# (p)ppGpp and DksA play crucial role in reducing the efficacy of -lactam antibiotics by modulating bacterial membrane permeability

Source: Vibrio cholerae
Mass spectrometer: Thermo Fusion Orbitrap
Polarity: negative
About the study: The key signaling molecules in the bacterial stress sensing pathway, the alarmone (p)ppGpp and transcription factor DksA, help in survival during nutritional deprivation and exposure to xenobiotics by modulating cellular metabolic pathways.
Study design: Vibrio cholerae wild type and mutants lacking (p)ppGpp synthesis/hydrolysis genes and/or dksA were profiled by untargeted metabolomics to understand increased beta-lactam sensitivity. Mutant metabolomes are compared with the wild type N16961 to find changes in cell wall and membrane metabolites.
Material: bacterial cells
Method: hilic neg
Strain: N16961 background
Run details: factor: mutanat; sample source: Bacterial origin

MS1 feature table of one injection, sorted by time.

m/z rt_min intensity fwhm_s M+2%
332.1465 5.96 7.1e3 14 -
245.0781 5.96 6.8e3 9 -
644.0306 5.99 4.9e4 9 -
134.8646 5.99 4.0e4 14 -
145.5772 5.99 3.9e4 12 -
123.9020 5.99 3.7e4 16 -
716.0522 5.99 3.7e4 7 -
791.0839 5.99 3.5e4 7 -
234.0620 5.99 3.1e4 9 -
146.5164 5.99 3.1e4 7 -
134.8660 5.99 3.1e4 14 -
72.9929 5.99 2.9e4 14 -
218.0671 5.99 2.6e4 9 -
163.0247 5.99 2.1e4 12 -
175.0247 5.99 1.7e4 14 -
133.4231 5.99 1.5e4 12 -
200.0565 5.99 1.5e4 12 -
125.9001 5.99 1.5e4 14 -
278.0883 5.99 1.4e4 12 -
185.9999 5.99 1.2e4 12 -
399.0466 5.99 1.1e4 11 -
125.8989 5.99 1.1e4 12 -
230.0671 5.99 1.1e4 21 -
628.0571 5.99 1.1e4 7 -
201.9813 5.99 1.0e4 12 -
596.0206 5.99 6.8e3 9 -
302.1360 5.99 5.4e3 18 -
173.0567 6.02 4.9e4 12 -
466.9783 6.02 3.7e4 9 -
191.0673 6.02 2.8e4 7 -
504.9343 6.02 2.4e4 9 -
118.0507 6.02 2.1e4 7 -
539.0091 6.02 2.1e4 10 -
303.9513 6.02 1.9e4 7 -
294.0832 6.02 1.7e4 10 -
274.0570 6.02 1.7e4 9 -
132.6068 6.02 1.3e4 12 -
378.0978 6.02 1.2e4 11 -
317.0992 6.02 9.2e3 7 -
391.9559 6.02 9.2e3 11 -
576.9656 6.02 8.4e3 7 -
186.0407 6.02 8.4e3 14 -
442.0163 6.02 8.0e3 9 -
389.0793 6.02 7.1e3 9 -
283.9771 6.02 6.8e3 16 -
355.9972 6.02 6.1e3 12 -
318.1309 6.02 6.0e3 9 -
280.1041 6.02 5.8e3 11 -
319.9252 6.05 4.1e4 9 -
356.0156 6.05 3.6e4 14 -
156.0665 6.05 3.6e4 9 -
244.0140 6.05 2.6e4 12 -
265.9954 6.05 2.3e4 9 -
132.9959 6.05 2.2e4 12 -
98.9557 6.05 2.1e4 11 -
523.1685 6.05 1.7e4 9 -
308.0989 6.05 1.4e4 10 -
246.0621 6.05 1.3e4 9 -
451.0046 6.05 1.1e4 7 -
725.1180 6.05 1.1e4 7 -
304.9141 6.05 1.1e4 12 -
689.9438 6.05 9.7e3 7 -
317.0395 6.05 9.7e3 9 -
351.9977 6.05 9.4e3 11 -
531.0652 6.05 8.2e3 11 -
127.8972 6.05 5.9e3 9 -
165.0192 6.08 4.6e4 80 -
245.9713 6.08 4.1e4 12 -
260.0890 6.08 3.4e4 9 -
183.9707 6.08 3.4e4 14 -
118.9985 6.08 2.9e4 28 -
455.0975 6.08 2.6e4 16 -
146.0620 6.08 2.5e4 14 -
146.0295 6.08 2.3e4 14 -
192.9907 6.08 1.7e4 14 -
541.0251 6.08 1.5e4 9 -
599.0306 6.08 1.5e4 7 -
495.1017 6.08 1.3e4 7 -
470.5633 6.08 1.3e4 7 -
215.1037 6.08 1.2e4 7 -
451.9772 6.08 1.0e4 11 -
149.0088 6.08 9.9e3 19 -
288.1202 6.08 9.7e3 9 -
210.9918 6.08 9.5e3 10 -
144.0665 6.08 7.0e3 32 -
179.0197 6.11 4.6e4 25 -
438.5841 6.11 3.6e4 7 -
211.0013 6.11 2.8e4 16 -
274.1047 6.11 2.8e4 9 -
806.3433 6.11 2.5e4 7 -
343.0500 6.11 2.2e4 5 -
282.1196 6.11 2.1e4 14 -
215.0674 6.11 2.1e4 12 -
135.0297 6.11 1.9e4 25 -
266.0050 6.11 1.9e4 19 -
178.0720 6.11 1.8e4 16 -
485.0582 6.11 1.7e4 5 -
142.0507 6.11 1.6e4 14 -
447.1024 6.11 1.4e4 7 -
185.0567 6.11 1.2e4 12 -
169.8770 6.11 1.2e4 11 -
256.0231 6.11 9.2e3 11 -
406.5429 6.11 7.8e3 7 -
102.0276 6.11 7.3e3 19 -
99.0450 6.11 7.2e3 16 -
571.1284 6.14 4.3e4 9 -
475.1306 6.14 3.3e4 11 -
196.9761 6.14 2.9e4 7 -
326.9797 6.14 2.2e4 12 -
726.2132 6.14 2.2e4 7 -
166.9750 6.14 2.1e4 19 -
618.0857 6.14 2.1e4 11 -
431.1043 6.14 1.9e4 7 -
145.0141 6.14 1.8e4 19 -
266.9584 6.14 1.7e4 7 -
110.9851 6.14 1.5e4 14 -
765.6016 6.14 8.4e3 9 -
96.0089 6.14 6.1e3 55 -
614.6418 6.17 4.9e4 9 -
403.0761 6.17 4.5e4 9 -
588.6559 6.17 3.8e4 7 -
444.0320 6.17 3.1e4 7 -
513.1228 6.17 2.9e4 7 -
304.1152 6.17 2.5e4 12 -
287.0175 6.17 2.2e4 12 -
356.9916 6.17 1.8e4 28 -
268.9162 6.17 1.7e4 18 -
343.0201 6.17 1.6e4 12 -
728.2290 6.17 1.6e4 7 -
463.0973 6.17 1.6e4 9 -
271.0340 6.17 1.6e4 11 -
689.1228 6.17 1.5e4 9 -
560.1452 6.17 1.4e4 7 -
405.0917 6.17 1.4e4 7 -
328.9373 6.17 1.2e4 14 -
203.0674 6.17 1.0e4 14 -
417.0919 6.17 1.0e4 11 -
283.1051 6.17 9.1e3 11 -
330.0611 6.17 8.8e3 18 -
270.9318 6.17 7.5e3 11 -
398.0536 6.17 7.5e3 9 -
516.0547 6.17 6.0e3 18 -
481.9878 6.17 5.7e3 7 -
161.0091 6.17 5.1e3 65 -
401.0257 6.20 4.4e4 9 -
482.1022 6.20 3.6e4 9 -
459.0311 6.20 3.5e4 11 -
442.0525 6.20 3.5e4 11 -
305.0281 6.20 2.8e4 12 -
363.0336 6.20 2.6e4 11 -
268.9835 6.20 2.2e4 16 -
308.9783 6.20 2.2e4 12 -
638.0309 6.20 2.2e4 9 -
470.0473 6.20 2.0e4 11 -
554.0626 6.20 1.7e4 5 -
329.0306 6.20 1.6e4 11 -
310.9941 6.20 1.2e4 12 -
334.1258 6.20 1.2e4 14 -
436.9660 6.20 1.2e4 11 -
153.9909 6.20 9.8e3 16 -
472.0626 6.20 8.4e3 7 -
258.9864 6.20 8.0e3 14 -
171.0774 6.20 7.9e3 12 -
242.9912 6.20 6.7e3 18 -
261.0018 6.20 4.9e3 9 -
227.1038 6.23 4.4e4 11 -
201.0881 6.23 3.8e4 9 -
431.0363 6.23 3.7e4 14 -
384.9944 6.23 2.9e4 14 -
231.0987 6.23 2.3e4 18 -
164.0386 6.23 2.3e4 7 -
302.9446 6.23 1.9e4 9 -
368.9996 6.23 1.9e4 16 -
530.0683 6.23 1.3e4 9 -
468.9920 6.23 1.2e4 7 -
283.0703 6.23 1.1e4 7 -
213.0881 6.23 1.1e4 7 -
273.1208 6.23 9.9e3 12 -
456.0316 6.23 8.1e3 9 -
344.0753 6.23 7.8e3 11 -
311.0151 6.23 6.6e3 7 -
290.0996 6.26 4.3e4 11 -
358.0546 6.26 4.0e4 11 -
526.9978 6.26 3.0e4 9 -
334.9524 6.26 2.5e4 14 -
560.0790 6.26 2.5e4 11 -
398.0261 6.26 2.4e4 14 -
364.9448 6.26 1.9e4 14 -
404.1048 6.26 1.3e4 16 -
320.1101 6.26 1.3e4 9 -
136.9644 6.26 1.3e4 26 -
316.9813 6.26 1.2e4 9 -
630.9411 6.26 1.2e4 9 -
274.0336 6.26 8.7e3 12 -
214.0123 6.26 8.4e3 18 -
306.0499 6.26 8.3e3 7 -
594.9644 6.26 7.6e3 12 -
304.9237 6.26 7.4e3 23 -
417.0202 6.26 6.4e3 12 -
274.9132 6.26 5.7e3 14 -
